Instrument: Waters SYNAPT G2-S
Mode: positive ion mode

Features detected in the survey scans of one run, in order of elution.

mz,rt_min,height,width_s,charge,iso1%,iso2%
349.104,17.36,4.6e2,2,-,-,-
104.999,17.36,4.0e2,4,-,-,-
337.090,17.36,3.7e2,1,-,-,-
836.222,17.38,5.4e2,4,-,-,-
984.256,17.38,6.2e2,9,-,-,-
92.999,17.39,5.5e2,4,-,-,-
1173.332,17.39,4.8e2,3,-,-,-
1095.306,17.39,8.8e2,3,-,-,-
355.062,17.39,4.9e2,13,-,-,-
713.051,17.42,6.2e2,3,-,-,-
550.050,17.42,4.1e2,4,-,-,-
1025.282,17.42,3.9e2,8,-,-,-
495.051,17.42,6.8e2,4,-,-,-
450.038,17.42,5.8e2,13,-,-,-
554.047,17.42,4.0e2,15,-,-,-
799.228,17.43,5.6e2,5,-,-,-
836.206,17.43,3.8e2,1,-,-,-
711.053,17.43,4.5e2,9,-,-,-
161.045,17.43,4.4e2,3,-,-,-
1134.279,17.43,3.7e2,1,-,-,-
338.043,17.43,6.0e2,13,-,-,-
876.237,17.43,5.3e2,5,-,-,-
113.004,17.43,4.4e2,3,-,-,-
1023.289,17.44,9.1e2,3,-,-,-
836.222,17.44,5.0e2,4,-,-,-
349.107,17.44,4.7e2,3,-,-,-
910.241,17.46,5.8e2,4,-,-,-
1173.327,17.46,4.7e2,3,-,-,-
258.274,17.47,5.0e2,8,-,-,-
415.028,17.48,3.7e2,10,-,-,-
1098.300,17.49,8.2e2,4,-,-,-
161.041,17.49,7.7e2,15,-,-,-
660.048,17.49,4.7e2,4,-,-,-
951.265,17.49,4.5e2,4,-,-,-
550.051,17.49,4.3e2,1,-,-,-
1058.270,17.49,6.9e2,3,-,-,-
442.050,17.49,5.6e2,8,-,-,-
550.620,17.49,4.4e2,7,-,-,-
251.031,17.49,4.7e2,5,-,-,-
1171.303,17.50,9.1e2,6,-,-,-
950.277,17.50,4.3e2,2,-,-,-
613.176,17.50,6.9e2,6,-,-,-
873.253,17.55,8.9e2,3,-,-,-
762.202,17.55,8.9e2,14,-,-,-
230.101,17.55,8.0e2,5,-,-,-
71.048,17.55,5.0e2,8,-,-,-
984.249,17.56,6.9e2,11,-,-,-
1097.315,17.56,4.4e2,5,-,-,-
603.052,17.56,3.8e2,11,-,-,-
658.054,17.58,3.7e2,7,-,-,-
1132.298,17.59,8.0e2,3,-,-,-
1095.307,17.59,6.0e2,5,-,-,-
552.047,17.59,6.2e2,1,-,-,-
340.039,17.59,5.3e2,8,-,-,-
799.230,17.59,5.2e2,9,-,-,-
688.178,17.59,5.2e2,3,-,-,-
835.227,17.59,8.9e2,3,-,-,-
1056.291,17.59,5.0e2,6,-,-,-
711.053,17.59,4.8e2,12,1,54,-
1099.295,17.59,4.6e2,2,-,-,-
983.240,17.60,5.0e2,3,-,-,-
710.187,17.60,3.7e2,2,-,-,-
660.047,17.60,5.0e2,6,-,-,-
1096.315,17.60,4.1e2,7,-,-,-
1059.268,17.60,3.7e2,8,-,-,-
550.620,17.60,6.2e2,1,-,-,-
1095.283,17.60,4.8e2,1,-,-,-
1055.288,17.61,6.8e2,2,-,-,-
337.088,17.61,4.4e2,11,-,-,-
607.053,17.61,3.8e2,3,-,-,-
836.217,17.61,5.8e2,8,-,-,-
609.044,17.62,4.2e2,13,-,-,-
450.042,17.63,3.7e2,3,-,-,-
1132.297,17.63,7.0e2,2,-,-,-
605.053,17.63,6.1e2,6,-,-,-
1198.055,17.63,3.7e2,11,-,-,-
487.494,17.64,6.0e2,4,-,-,-
910.236,17.64,6.0e2,6,1,54,-
801.226,17.65,4.8e2,12,-,-,-
1023.263,17.65,3.9e2,4,-,-,-
459.465,17.66,9.1e2,5,-,-,-
1190.067,17.66,4.0e2,4,-,-,-
550.615,17.66,6.9e2,5,-,-,-
950.269,17.67,6.5e2,6,-,-,-
346.174,17.68,7.5e2,3,-,-,-
603.053,17.68,4.2e2,8,-,-,-
284.327,17.70,8.0e2,2,-,-,-
710.188,17.71,4.7e2,2,1,52,-
799.224,17.71,4.0e2,2,-,-,-
281.047,17.71,5.3e2,2,-,-,-
554.041,17.71,5.0e2,1,-,-,-
605.053,17.72,6.4e2,2,-,-,-
658.052,17.72,4.9e2,4,-,-,-
763.196,17.72,4.0e2,2,-,-,-
603.057,17.72,3.8e2,1,-,-,-
237.019,17.72,7.3e2,14,-,-,-
1171.301,17.72,6.8e2,5,-,-,-
1132.306,17.73,5.3e2,4,-,-,-
495.051,17.75,6.9e2,3,-,-,-
800.232,17.75,5.2e2,3,-,-,-
876.775,17.75,3.8e2,6,-,-,-
876.245,17.76,6.5e2,18,-,-,-
1170.332,17.76,6.1e2,6,-,-,-
552.047,17.76,5.3e2,8,-,-,-
515.523,17.76,6.8e2,4,-,-,-
951.269,17.76,4.3e2,5,-,-,-
1192.068,17.76,3.8e2,5,-,-,-
984.254,17.79,6.9e2,10,-,-,-
554.047,17.79,3.8e2,5,-,-,-
230.244,17.80,4.0e2,3,-,-,-
605.046,17.80,3.8e2,7,-,-,-
876.255,17.81,4.2e2,3,-,-,-
1059.273,17.81,4.1e2,6,-,-,-
800.241,17.81,4.0e2,6,-,-,-
800.232,17.82,7.2e2,5,-,-,-
182.186,17.82,4.1e2,6,-,-,-
393.042,17.82,6.0e2,8,-,-,-
554.044,17.83,3.7e2,5,-,-,-
837.212,17.84,4.6e2,3,-,-,-
660.051,17.84,4.4e2,6,-,-,-
950.266,17.84,9.0e2,3,-,-,-
763.201,17.84,3.9e2,3,-,-,-
1023.267,17.85,6.5e2,3,-,-,-
715.047,17.85,5.2e2,10,-,-,-
762.193,17.86,4.6e2,4,-,-,-
115.019,17.88,6.7e2,7,-,-,-
550.620,17.88,6.1e2,2,-,-,-
1172.324,17.88,4.6e2,3,-,-,-
984.246,17.89,5.6e2,3,-,-,-
1132.285,17.89,7.1e2,6,1,52,-
129.034,17.89,5.8e2,20,-,-,-
263.101,17.89,5.5e2,2,-,-,-
1194.062,17.89,5.4e2,3,-,-,-
338.046,17.89,3.9e2,1,-,-,-
1172.315,17.89,8.6e2,26,1,47,-
762.204,17.89,7.9e2,4,-,-,-
1099.298,17.89,6.6e2,2,-,-,-
391.045,17.89,6.1e2,24,-,-,-
92.999,17.89,4.5e2,5,-,-,-
550.054,17.89,3.7e2,7,-,-,-
950.254,17.90,8.3e2,3,-,-,-
1025.281,17.90,5.6e2,11,-,-,-
103.019,17.90,5.6e2,4,-,-,-
133.029,17.90,5.7e2,4,-,-,-
983.239,17.92,4.5e2,2,-,-,-
836.218,17.92,6.4e2,15,-,-,-
1099.289,17.93,5.7e2,4,-,-,-
338.042,17.93,5.5e2,13,-,-,-
1170.327,17.93,7.2e2,5,-,-,-
951.257,17.94,6.3e2,7,-,-,-
1131.271,17.94,5.1e2,5,-,-,-
874.263,17.94,6.1e2,2,-,-,-
1171.300,17.94,4.8e2,3,-,-,-
609.043,17.94,4.1e2,2,-,-,-
688.184,17.95,8.6e2,15,-,-,-
984.247,17.95,7.6e2,3,-,-,-
1024.289,17.96,5.1e2,1,-,-,-
1170.304,17.96,4.4e2,2,-,-,-
1192.067,17.97,5.2e2,9,-,-,-
1096.319,17.98,4.1e2,3,-,-,-
837.218,17.98,3.7e2,4,-,-,-
762.202,17.99,8.4e2,8,-,-,-
552.047,17.99,4.8e2,6,-,-,-
909.223,17.99,3.8e2,3,-,-,-
1099.298,17.99,7.1e2,5,-,-,-
450.036,17.99,5.7e2,2,-,-,-
875.234,18.00,6.3e2,4,-,-,-
984.242,18.04,3.9e2,3,-,-,-
763.199,18.05,3.9e2,4,-,-,-
800.227,18.05,5.6e2,11,-,-,-
605.054,18.05,4.7e2,4,-,-,-
1171.327,18.06,5.4e2,1,-,-,-
391.049,18.06,4.4e2,6,-,-,-
1128.279,18.06,7.3e2,1,-,-,-
711.053,18.06,5.0e2,5,-,-,-
874.234,18.06,4.9e2,3,-,-,-
1058.276,18.07,5.0e2,3,-,-,-
230.103,18.07,4.4e2,3,-,-,-
1133.283,18.07,4.0e2,6,-,-,-
909.248,18.07,6.7e2,2,-,-,-
393.040,18.07,5.5e2,2,-,-,-
614.166,18.07,5.2e2,10,-,-,-
337.091,18.07,4.1e2,7,-,-,-
688.180,18.09,8.0e2,5,1,35,-
713.050,18.10,6.7e2,12,-,-,-
230.243,18.10,5.3e2,1,-,-,-
281.045,18.10,4.6e2,1,-,-,-
1099.292,18.10,4.5e2,3,-,-,-
715.049,18.11,7.5e2,1,-,-,-
800.235,18.11,6.8e2,3,-,-,-
550.615,18.11,6.3e2,11,-,-,-
1173.321,18.11,4.7e2,5,-,-,-
909.225,18.11,4.8e2,1,-,-,-
450.038,18.11,4.7e2,10,-,-,-
1058.266,18.11,7.9e2,3,-,-,-
799.229,18.11,7.0e2,15,-,-,-
539.152,18.11,4.6e2,2,-,-,-
337.087,18.11,4.6e2,2,-,-,-
1196.057,18.12,4.6e2,5,-,-,-
952.260,18.12,3.8e2,6,-,-,-
